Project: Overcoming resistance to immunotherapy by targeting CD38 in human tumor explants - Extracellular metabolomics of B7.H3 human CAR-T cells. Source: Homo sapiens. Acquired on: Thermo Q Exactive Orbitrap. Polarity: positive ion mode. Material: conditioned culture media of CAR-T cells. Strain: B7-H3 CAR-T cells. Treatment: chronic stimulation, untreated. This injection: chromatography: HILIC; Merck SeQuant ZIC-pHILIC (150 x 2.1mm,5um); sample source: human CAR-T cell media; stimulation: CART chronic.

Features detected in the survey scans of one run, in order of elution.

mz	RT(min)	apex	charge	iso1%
128.051	2.90	3.2e6	-	-
124.059	2.90	2.9e6	-	-
195.077	2.92	2.4e6	1	12
157.061	2.92	2.1e6	-	-
138.055	2.92	1.8e6	1	12
232.082	2.92	1.7e6	-	-
107.060	2.92	1.1e6	-	-
456.106	2.92	5.0e5	-	-
84.044	2.92	4.4e5	-	-
279.091	2.92	4.0e5	-	-
202.144	2.92	3.9e5	-	-
182.093	2.94	2.3e6	-	-
158.118	2.94	1.9e6	-	-
225.087	2.94	1.5e6	-	-
124.052	2.94	1.2e6	-	-
248.103	2.94	1.0e6	-	-
203.082	2.94	6.5e5	-	-
118.050	2.94	6.2e5	-	-
120.065	2.94	5.9e5	-	-
166.110	2.94	4.9e5	-	-
243.110	2.94	4.3e5	-	-
208.072	2.94	3.5e5	-	-
85.076	2.96	3.1e6	-	-
98.071	2.96	2.9e6	-	-
73.076	2.96	2.0e6	-	-
74.060	2.96	1.9e6	-	-
103.087	2.96	1.3e6	-	-
201.124	2.96	1.3e6	1	17
118.065	2.96	1.2e6	-	-
127.055	2.96	1.2e6	-	-
101.071	2.96	1.1e6	-	-
166.104	2.96	8.4e5	-	-
327.119	2.96	3.7e5	-	-
180.066	2.98	2.1e6	1	13
224.030	2.98	3.9e5	-	-
146.060	2.99	2.8e6	-	-
152.082	2.99	2.3e6	-	-
122.071	2.99	2.3e6	-	-
164.082	2.99	2.2e6	-	-
163.098	2.99	1.9e6	-	-
